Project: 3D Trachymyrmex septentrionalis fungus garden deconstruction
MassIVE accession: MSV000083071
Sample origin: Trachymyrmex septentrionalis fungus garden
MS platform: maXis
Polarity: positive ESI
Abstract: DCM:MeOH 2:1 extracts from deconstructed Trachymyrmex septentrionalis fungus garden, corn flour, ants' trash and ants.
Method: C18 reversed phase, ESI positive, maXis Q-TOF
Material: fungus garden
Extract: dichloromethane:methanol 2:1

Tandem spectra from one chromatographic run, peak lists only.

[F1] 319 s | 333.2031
| m/z | rel. int. |
|---|---|
| 105.070 | 7 |
| 111.083 | 6 |
| 123.115 | 7 |
| 142.018 | 7 |
| 202.112 | 22 |
| 203.103 | 8 |
| 205.112 | 7 |
| 228.119 | 10 |
| 279.230 | 8 |
| 310.239 | 7 |
| 321.122 | 6 |
| 331.179 | 11 |
| 331.212 | 8 |
| 333.202 | 100 |

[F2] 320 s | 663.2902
| m/z | rel. int. |
|---|---|
| 119.092 | 6 |
| 155.012 | 8 |
| 261.107 | 12 |
| 333.205 | 26 |
| 334.205 | 24 |
| 335.219 | 46 |
| 336.227 | 10 |
| 337.233 | 40 |
| 337.274 | 100 |
| 338.235 | 10 |
| 338.279 | 25 |
| 349.198 | 10 |
| 355.184 | 6 |
| 622.025 | 6 |

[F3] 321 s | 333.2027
| m/z | rel. int. |
|---|---|
| 121.028 | 56 |
| 123.120 | 10 |
| 149.061 | 100 |
| 150.061 | 15 |
| 202.108 | 22 |
| 231.132 | 11 |
| 241.039 | 14 |
| 259.049 | 74 |
| 261.046 | 12 |
| 280.088 | 12 |
| 315.114 | 23 |
| 315.196 | 12 |
| 331.184 | 24 |
| 333.203 | 43 |

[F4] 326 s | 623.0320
| m/z | rel. int. |
|---|---|
| 289.943 | 6 |
| 331.952 | 11 |
| 351.960 | 8 |
| 393.969 | 19 |
| 413.975 | 13 |
| 415.971 | 13 |
| 455.988 | 17 |
| 457.987 | 5 |
| 475.994 | 21 |
| 477.988 | 37 |
| 540.006 | 92 |
| 541.007 | 10 |
| 558.017 | 30 |
| 623.032 | 100 |

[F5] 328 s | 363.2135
| m/z | rel. int. |
|---|---|
| 102.094 | 5 |
| 116.109 | 5 |
| 136.954 | 5 |
| 144.069 | 5 |
| 154.977 | 5 |
| 202.104 | 9 |
| 225.016 | 5 |
| 225.056 | 10 |
| 234.102 | 6 |
| 249.108 | 6 |
| 331.184 | 16 |
| 347.157 | 5 |
| 355.169 | 10 |
| 363.213 | 100 |

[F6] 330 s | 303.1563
| m/z | rel. int. |
|---|---|
| 106.089 | 40 |
| 153.078 | 39 |
| 155.040 | 29 |
| 167.074 | 41 |
| 171.086 | 39 |
| 175.080 | 31 |
| 217.164 | 27 |
| 246.083 | 25 |
| 246.133 | 32 |
| 258.281 | 39 |
| 284.294 | 100 |
| 287.093 | 24 |
| 287.163 | 51 |
| 303.156 | 39 |

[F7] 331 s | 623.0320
| m/z | rel. int. |
|---|---|
| 289.945 | 6 |
| 331.953 | 13 |
| 351.961 | 8 |
| 353.953 | 6 |
| 393.971 | 21 |
| 413.977 | 15 |
| 415.973 | 14 |
| 455.988 | 16 |
| 475.994 | 22 |
| 477.990 | 36 |
| 540.007 | 100 |
| 541.010 | 13 |
| 558.019 | 33 |
| 623.033 | 90 |

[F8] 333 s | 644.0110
| m/z | rel. int. |
|---|---|
| 323.231 | 5 |
| 331.189 | 100 |
| 332.191 | 34 |
| 333.195 | 9 |
| 335.217 | 30 |
| 336.223 | 4 |
| 363.212 | 11 |
| 364.223 | 5 |
| 602.027 | 8 |
| 644.011 | 6 |

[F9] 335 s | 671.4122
| m/z | rel. int. |
|---|---|
| 313.177 | 13 |
| 331.187 | 93 |
| 332.187 | 11 |
| 333.200 | 20 |
| 334.205 | 6 |
| 335.214 | 7 |
| 347.145 | 5 |
| 363.212 | 100 |
| 364.214 | 19 |

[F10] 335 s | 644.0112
| m/z | rel. int. |
|---|---|
| 331.186 | 100 |
| 332.194 | 28 |
| 333.201 | 92 |
| 334.207 | 29 |
| 335.220 | 49 |
| 336.220 | 9 |
| 337.284 | 5 |
| 602.027 | 5 |
| 644.007 | 8 |

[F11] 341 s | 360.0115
| m/z | rel. int. |
|---|---|
| 95.085 | 57 |
| 110.096 | 47 |
| 151.109 | 46 |
| 154.105 | 47 |
| 181.063 | 48 |
| 202.109 | 100 |
| 204.077 | 58 |
| 301.176 | 50 |
| 311.309 | 53 |
| 323.243 | 54 |
| 324.219 | 60 |
| 335.159 | 47 |
| 338.209 | 48 |
| 338.296 | 49 |

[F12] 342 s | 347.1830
| m/z | rel. int. |
|---|---|
| 97.072 | 8 |
| 105.035 | 8 |
| 109.097 | 8 |
| 134.103 | 6 |
| 139.077 | 5 |
| 145.054 | 12 |
| 177.088 | 5 |
| 186.989 | 5 |
| 202.110 | 16 |
| 237.053 | 7 |
| 255.227 | 7 |
| 260.106 | 6 |
| 262.175 | 7 |
| 347.184 | 100 |

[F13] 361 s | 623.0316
| m/z | rel. int. |
|---|---|
| 331.954 | 15 |
| 351.960 | 9 |
| 393.970 | 24 |
| 413.976 | 15 |
| 415.971 | 14 |
| 455.987 | 23 |
| 457.984 | 6 |
| 475.993 | 25 |
| 477.990 | 41 |
| 540.005 | 100 |
| 541.010 | 13 |
| 558.016 | 35 |
| 559.019 | 6 |
| 623.032 | 96 |

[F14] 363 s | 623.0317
| m/z | rel. int. |
|---|---|
| 289.943 | 6 |
| 331.953 | 12 |
| 351.960 | 7 |
| 393.970 | 21 |
| 413.976 | 14 |
| 415.972 | 16 |
| 455.988 | 19 |
| 457.985 | 7 |
| 475.993 | 25 |
| 477.990 | 36 |
| 540.005 | 98 |
| 541.009 | 12 |
| 558.016 | 32 |
| 623.031 | 100 |

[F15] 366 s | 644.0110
| m/z | rel. int. |
|---|---|
| 152.083 | 9 |
| 181.085 | 9 |
| 189.126 | 92 |
| 207.096 | 7 |
| 215.055 | 8 |
| 220.108 | 16 |
| 221.115 | 19 |
| 233.068 | 12 |
| 317.208 | 13 |
| 331.183 | 9 |
| 333.182 | 7 |
| 335.218 | 100 |
| 351.181 | 14 |
| 369.192 | 7 |

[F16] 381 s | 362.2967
| m/z | rel. int. |
|---|---|
| 102.094 | 68 |
| 103.099 | 9 |
| 123.046 | 6 |
| 123.118 | 37 |
| 128.106 | 6 |
| 184.164 | 7 |
| 202.108 | 30 |
| 283.261 | 79 |
| 284.270 | 9 |
| 302.192 | 54 |
| 324.223 | 7 |
| 340.320 | 100 |
| 341.326 | 26 |
| 342.324 | 5 |

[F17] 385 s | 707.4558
| m/z | rel. int. |
|---|---|
| 98.064 | 1 |
| 144.068 | 1 |
| 317.217 | 1 |
| 342.141 | 1 |
| 349.201 | 1 |
| 377.212 | 1 |
| 518.323 | 1 |
| 539.262 | 3 |
| 540.265 | 1 |
| 644.009 | 1 |
| 649.446 | 5 |
| 650.311 | 1 |
| 650.446 | 1 |
| 707.452 | 100 |

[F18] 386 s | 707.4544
| m/z | rel. int. |
|---|---|
| 98.075 | 4 |
| 162.084 | 4 |
| 185.113 | 4 |
| 185.152 | 3 |
| 220.109 | 4 |
| 281.132 | 5 |
| 295.218 | 6 |
| 297.056 | 4 |
| 339.187 | 8 |
| 375.158 | 3 |
| 415.202 | 6 |
| 467.207 | 3 |
| 644.007 | 5 |
| 707.453 | 100 |

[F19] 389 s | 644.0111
| m/z | rel. int. |
|---|---|
| 319.225 | 100 |
| 320.226 | 20 |
| 329.173 | 4 |
| 347.181 | 6 |
| 347.221 | 7 |
| 351.160 | 25 |

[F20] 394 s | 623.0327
| m/z | rel. int. |
|---|---|
| 331.954 | 15 |
| 351.960 | 9 |
| 353.955 | 6 |
| 393.972 | 23 |
| 413.977 | 14 |
| 415.973 | 15 |
| 455.987 | 22 |
| 457.982 | 7 |
| 475.995 | 26 |
| 477.991 | 45 |
| 540.007 | 100 |
| 541.011 | 11 |
| 558.018 | 36 |
| 623.033 | 87 |

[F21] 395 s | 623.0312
| m/z | rel. int. |
|---|---|
| 289.945 | 7 |
| 331.952 | 11 |
| 351.960 | 9 |
| 393.969 | 26 |
| 413.977 | 13 |
| 415.972 | 14 |
| 455.986 | 20 |
| 457.980 | 7 |
| 475.994 | 24 |
| 477.989 | 37 |
| 540.006 | 100 |
| 541.008 | 13 |
| 558.016 | 30 |
| 623.031 | 78 |

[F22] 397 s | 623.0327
| m/z | rel. int. |
|---|---|
| 289.944 | 6 |
| 331.954 | 13 |
| 351.960 | 10 |
| 393.970 | 25 |
| 413.975 | 14 |
| 415.972 | 17 |
| 455.987 | 20 |
| 457.983 | 7 |
| 475.994 | 24 |
| 477.989 | 39 |
| 540.006 | 100 |
| 541.008 | 10 |
| 558.017 | 31 |
| 623.031 | 87 |

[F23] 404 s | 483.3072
| m/z | rel. int. |
|---|---|
| 163.076 | 88 |
| 201.084 | 18 |
| 283.163 | 21 |
| 309.215 | 20 |
| 311.123 | 16 |
| 325.214 | 18 |
| 327.225 | 16 |
| 340.314 | 27 |
| 423.250 | 100 |
| 424.250 | 27 |
| 437.300 | 69 |
| 438.304 | 25 |
| 465.295 | 20 |
| 483.306 | 100 |

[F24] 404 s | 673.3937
| m/z | rel. int. |
|---|---|
| 203.107 | 10 |
| 237.096 | 9 |
| 247.096 | 28 |
| 260.112 | 9 |
| 261.109 | 100 |
| 262.113 | 9 |
| 264.097 | 20 |
| 277.106 | 11 |
| 293.100 | 35 |
| 320.225 | 12 |
| 333.203 | 9 |
| 341.204 | 16 |
| 347.184 | 9 |
| 671.364 | 10 |

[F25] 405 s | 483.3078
| m/z | rel. int. |
|---|---|
| 163.073 | 98 |
| 201.087 | 12 |
| 202.103 | 11 |
| 255.173 | 12 |
| 284.169 | 12 |
| 301.141 | 11 |
| 309.224 | 14 |
| 326.212 | 11 |
| 423.248 | 50 |
| 437.302 | 35 |
| 438.305 | 16 |
| 465.291 | 20 |
| 480.560 | 11 |
| 483.306 | 100 |

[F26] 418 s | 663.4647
| m/z | rel. int. |
|---|---|
| 123.123 | 4 |
| 177.096 | 4 |
| 182.970 | 4 |
| 202.116 | 4 |
| 207.095 | 3 |
| 219.124 | 5 |
| 283.157 | 4 |
| 320.252 | 3 |
| 327.772 | 4 |
| 402.198 | 4 |
| 439.202 | 6 |
| 461.247 | 4 |
| 519.258 | 4 |
| 663.465 | 100 |

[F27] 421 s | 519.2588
| m/z | rel. int. |
|---|---|
| 190.100 | 1 |
| 251.051 | 7 |
| 252.053 | 2 |
| 253.054 | 1 |
| 307.110 | 7 |
| 308.105 | 3 |
| 309.120 | 1 |
| 363.175 | 11 |
| 364.130 | 1 |
| 364.178 | 4 |
| 390.199 | 1 |
| 419.223 | 1 |
| 420.237 | 1 |
| 519.263 | 100 |

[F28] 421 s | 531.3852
| m/z | rel. int. |
|---|---|
| 143.076 | 1 |
| 147.121 | 2 |
| 177.128 | 1 |
| 183.122 | 1 |
| 251.046 | 12 |
| 252.055 | 1 |
| 285.257 | 1 |
| 307.107 | 21 |
| 308.113 | 2 |
| 317.218 | 1 |
| 363.168 | 22 |
| 419.232 | 4 |
| 475.298 | 2 |
| 531.386 | 100 |

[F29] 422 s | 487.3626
| m/z | rel. int. |
|---|---|
| 133.099 | 6 |
| 173.140 | 5 |
| 201.082 | 3 |
| 202.102 | 4 |
| 219.069 | 3 |
| 230.190 | 4 |
| 251.008 | 3 |
| 277.133 | 4 |
| 298.119 | 3 |
| 305.155 | 3 |
| 314.232 | 4 |
| 460.279 | 3 |
| 485.313 | 5 |
| 487.360 | 100 |

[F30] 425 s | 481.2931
| m/z | rel. int. |
|---|---|
| 137.138 | 4 |
| 147.120 | 7 |
| 163.115 | 4 |
| 170.081 | 4 |
| 202.108 | 4 |
| 223.072 | 5 |
| 229.106 | 5 |
| 252.052 | 3 |
| 299.069 | 5 |
| 355.222 | 46 |
| 356.226 | 31 |
| 463.281 | 4 |
| 466.324 | 5 |
| 481.290 | 100 |

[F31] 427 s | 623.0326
| m/z | rel. int. |
|---|---|
| 289.942 | 6 |
| 331.951 | 12 |
| 351.960 | 11 |
| 393.970 | 20 |
| 413.977 | 14 |
| 415.973 | 11 |
| 455.986 | 20 |
| 457.981 | 6 |
| 475.992 | 23 |
| 477.989 | 39 |
| 540.006 | 100 |
| 541.009 | 9 |
| 558.017 | 37 |
| 623.032 | 95 |

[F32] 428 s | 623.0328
| m/z | rel. int. |
|---|---|
| 289.943 | 7 |
| 331.954 | 12 |
| 351.957 | 9 |
| 393.969 | 25 |
| 413.977 | 16 |
| 415.972 | 13 |
| 455.986 | 20 |
| 475.995 | 19 |
| 477.989 | 41 |
| 540.006 | 100 |
| 541.009 | 11 |
| 558.017 | 33 |
| 559.022 | 6 |
| 623.031 | 83 |

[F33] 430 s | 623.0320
| m/z | rel. int. |
|---|---|
| 289.943 | 7 |
| 331.952 | 13 |
| 351.958 | 9 |
| 393.969 | 31 |
| 413.978 | 13 |
| 415.973 | 15 |
| 455.986 | 21 |
| 457.982 | 7 |
| 475.992 | 26 |
| 477.990 | 42 |
| 540.005 | 100 |
| 541.007 | 14 |
| 558.016 | 33 |
| 623.031 | 94 |

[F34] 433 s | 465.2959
| m/z | rel. int. |
|---|---|
| 95.091 | 3 |
| 111.082 | 2 |
| 136.089 | 3 |
| 202.111 | 3 |
| 220.174 | 2 |
| 221.115 | 2 |
| 263.125 | 3 |
| 311.294 | 8 |
| 313.206 | 3 |
| 328.318 | 5 |
| 354.341 | 2 |
| 368.351 | 16 |
| 405.296 | 3 |
| 465.297 | 100 |

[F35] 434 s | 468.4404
| m/z | rel. int. |
|---|---|
| 102.094 | 11 |
| 311.293 | 67 |
| 312.298 | 16 |
| 328.320 | 19 |
| 368.351 | 100 |
| 369.354 | 24 |
| 468.441 | 36 |

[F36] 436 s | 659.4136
| m/z | rel. int. |
|---|---|
| 119.086 | 8 |
| 207.101 | 24 |
| 235.090 | 13 |
| 247.094 | 57 |
| 247.130 | 9 |
| 248.105 | 7 |
| 264.096 | 100 |
| 265.096 | 14 |
| 293.101 | 74 |
| 294.096 | 11 |
| 347.185 | 7 |
| 363.176 | 27 |
| 364.182 | 10 |
| 375.184 | 9 |

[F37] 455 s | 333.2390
| m/z | rel. int. |
|---|---|
| 107.079 | 90 |
| 125.115 | 67 |
| 131.090 | 62 |
| 140.070 | 63 |
| 171.082 | 91 |
| 189.167 | 65 |
| 326.907 | 54 |
| 331.199 | 71 |
| 331.313 | 100 |

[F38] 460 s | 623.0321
| m/z | rel. int. |
|---|---|
| 317.208 | 22 |
| 331.186 | 16 |
| 331.953 | 8 |
| 351.962 | 7 |
| 393.970 | 16 |
| 413.976 | 12 |
| 415.972 | 11 |
| 455.986 | 13 |
| 475.993 | 21 |
| 477.989 | 30 |
| 540.006 | 86 |
| 541.008 | 12 |
| 558.017 | 27 |
| 623.031 | 100 |

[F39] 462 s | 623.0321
| m/z | rel. int. |
|---|---|
| 317.206 | 10 |
| 331.952 | 12 |
| 351.960 | 9 |
| 393.970 | 20 |
| 413.976 | 15 |
| 415.973 | 14 |
| 455.988 | 20 |
| 457.983 | 7 |
| 475.994 | 24 |
| 477.989 | 40 |
| 540.006 | 100 |
| 541.009 | 11 |
| 558.017 | 32 |
| 623.031 | 98 |

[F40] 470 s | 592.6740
| m/z | rel. int. |
|---|---|
| 96.047 | 1 |
| 105.065 | 1 |
| 118.085 | 1 |
| 185.100 | 1 |
| 254.278 | 1 |
| 284.340 | 1 |
| 310.313 | 1 |
| 317.055 | 1 |
| 327.331 | 1 |
| 340.393 | 2 |
| 382.168 | 1 |
| 533.314 | 1 |
| 590.658 | 5 |
| 592.672 | 100 |

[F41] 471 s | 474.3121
| m/z | rel. int. |
|---|---|
| 174.031 | 4 |
| 250.063 | 32 |
| 306.124 | 67 |
| 307.130 | 23 |
| 362.187 | 100 |
| 363.191 | 22 |
| 418.252 | 18 |

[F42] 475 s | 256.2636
| m/z | rel. int. |
|---|---|
| 97.060 | 5 |
| 98.099 | 9 |
| 124.116 | 5 |
| 125.116 | 5 |
| 157.078 | 5 |
| 161.107 | 5 |
| 238.219 | 5 |
| 238.249 | 31 |
| 254.131 | 5 |
| 256.262 | 100 |

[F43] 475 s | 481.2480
| m/z | rel. int. |
|---|---|
| 95.090 | 7 |
| 172.171 | 6 |
| 199.112 | 6 |
| 228.270 | 8 |
| 256.302 | 12 |
| 275.081 | 9 |
| 284.342 | 7 |
| 312.367 | 9 |
| 355.229 | 10 |
| 371.791 | 9 |
| 425.182 | 14 |
| 478.534 | 7 |
| 479.307 | 6 |
| 481.244 | 100 |

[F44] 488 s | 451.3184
| m/z | rel. int. |
|---|---|
| 149.030 | 3 |
| 159.116 | 3 |
| 183.131 | 3 |
| 186.111 | 3 |
| 229.091 | 5 |
| 232.114 | 4 |
| 232.204 | 3 |
| 257.306 | 3 |
| 275.097 | 3 |
| 284.326 | 9 |
| 340.386 | 4 |
| 394.404 | 3 |
| 414.363 | 3 |
| 451.313 | 100 |

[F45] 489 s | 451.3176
| m/z | rel. int. |
|---|---|
| 109.103 | 19 |
| 150.123 | 12 |
| 195.119 | 10 |
| 249.925 | 12 |
| 257.192 | 12 |
| 268.312 | 13 |
| 284.331 | 20 |
| 300.323 | 13 |
| 352.379 | 10 |
| 374.350 | 12 |
| 433.331 | 11 |
| 449.306 | 14 |
| 449.364 | 20 |
| 451.315 | 100 |

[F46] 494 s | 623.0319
| m/z | rel. int. |
|---|---|
| 331.954 | 9 |
| 351.961 | 9 |
| 393.972 | 22 |
| 413.978 | 14 |
| 415.975 | 12 |
| 455.989 | 16 |
| 457.987 | 7 |
| 475.996 | 22 |
| 477.990 | 41 |
| 540.006 | 97 |
| 541.008 | 11 |
| 558.017 | 30 |
| 620.707 | 8 |
| 623.033 | 100 |

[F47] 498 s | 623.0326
| m/z | rel. int. |
|---|---|
| 289.943 | 6 |
| 331.954 | 10 |
| 351.961 | 8 |
| 393.970 | 26 |
| 413.975 | 11 |
| 415.972 | 18 |
| 455.986 | 19 |
| 475.993 | 18 |
| 477.988 | 36 |
| 540.007 | 100 |
| 541.010 | 11 |
| 558.017 | 35 |
| 620.706 | 8 |
| 623.032 | 91 |

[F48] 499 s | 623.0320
| m/z | rel. int. |
|---|---|
| 331.953 | 10 |
| 351.961 | 9 |
| 393.968 | 22 |
| 413.977 | 11 |
| 415.973 | 12 |
| 455.988 | 16 |
| 457.984 | 7 |
| 475.992 | 20 |
| 477.990 | 35 |
| 540.005 | 96 |
| 541.007 | 11 |
| 558.016 | 30 |
| 620.707 | 10 |
| 623.034 | 100 |

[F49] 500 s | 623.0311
| m/z | rel. int. |
|---|---|
| 331.954 | 10 |
| 351.960 | 8 |
| 393.972 | 22 |
| 413.977 | 12 |
| 415.972 | 13 |
| 455.986 | 21 |
| 457.983 | 7 |
| 475.993 | 24 |
| 477.990 | 38 |
| 540.004 | 100 |
| 541.007 | 13 |
| 558.014 | 27 |
| 620.702 | 10 |
| 623.031 | 100 |

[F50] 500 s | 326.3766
| m/z | rel. int. |
|---|---|
| 284.296 | 100 |
| 285.297 | 23 |
| 286.305 | 4 |
| 324.323 | 8 |
| 326.376 | 58 |

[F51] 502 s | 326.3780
| m/z | rel. int. |
|---|---|
| 95.086 | 13 |
| 100.077 | 10 |
| 130.126 | 7 |
| 185.135 | 6 |
| 215.142 | 7 |
| 226.266 | 6 |
| 229.163 | 8 |
| 256.255 | 12 |
| 267.284 | 8 |
| 268.216 | 6 |
| 284.294 | 100 |
| 284.331 | 8 |
| 285.294 | 17 |
| 324.329 | 21 |

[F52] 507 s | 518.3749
| m/z | rel. int. |
|---|---|
| 249.069 | 8 |
| 305.130 | 34 |
| 306.135 | 4 |
| 361.192 | 100 |
| 362.195 | 23 |
| 363.199 | 4 |
| 417.255 | 32 |
| 418.259 | 10 |
| 473.315 | 11 |

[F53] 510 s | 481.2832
| m/z | rel. int. |
|---|---|
| 328.357 | 1 |
| 481.282 | 100 |

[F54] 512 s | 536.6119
| m/z | rel. int. |
|---|---|
| 265.062 | 2 |
| 284.330 | 2 |
| 285.333 | 1 |
| 321.125 | 6 |
| 322.127 | 1 |
| 377.186 | 15 |
| 378.189 | 4 |
| 379.195 | 1 |
| 433.249 | 5 |
| 434.254 | 2 |
| 489.312 | 2 |
| 490.314 | 1 |
| 534.595 | 2 |
| 536.611 | 100 |

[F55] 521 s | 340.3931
| m/z | rel. int. |
|---|---|
| 338.341 | 17 |
| 340.393 | 100 |

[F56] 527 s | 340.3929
| m/z | rel. int. |
|---|---|
| 102.093 | 2 |
| 338.341 | 42 |
| 340.392 | 100 |

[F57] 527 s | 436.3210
| m/z | rel. int. |
|---|---|
| 109.101 | 9 |
| 124.090 | 7 |
| 133.102 | 6 |
| 135.093 | 7 |
| 135.124 | 7 |
| 189.168 | 6 |
| 232.988 | 7 |
| 267.213 | 9 |
| 285.339 | 7 |
| 290.289 | 7 |
| 354.379 | 7 |
| 433.333 | 13 |
| 434.357 | 17 |
| 436.317 | 100 |

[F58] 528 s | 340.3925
| m/z | rel. int. |
|---|---|
| 100.075 | 1 |
| 338.341 | 20 |
| 340.392 | 100 |

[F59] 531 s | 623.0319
| m/z | rel. int. |
|---|---|
| 289.944 | 7 |
| 331.956 | 10 |
| 351.959 | 9 |
| 393.971 | 21 |
| 413.974 | 14 |
| 415.969 | 15 |
| 455.987 | 19 |
| 475.993 | 24 |
| 477.987 | 41 |
| 540.006 | 100 |
| 541.009 | 12 |
| 558.017 | 33 |
| 620.705 | 14 |
| 623.031 | 93 |

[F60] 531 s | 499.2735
| m/z | rel. int. |
|---|---|
| 105.069 | 3 |
| 119.086 | 3 |
| 187.142 | 2 |
| 254.287 | 3 |
| 268.289 | 2 |
| 284.335 | 4 |
| 295.302 | 2 |
| 300.329 | 12 |
| 301.330 | 4 |
| 325.320 | 2 |
| 425.829 | 3 |
| 456.321 | 3 |
| 496.541 | 8 |
| 499.273 | 100 |
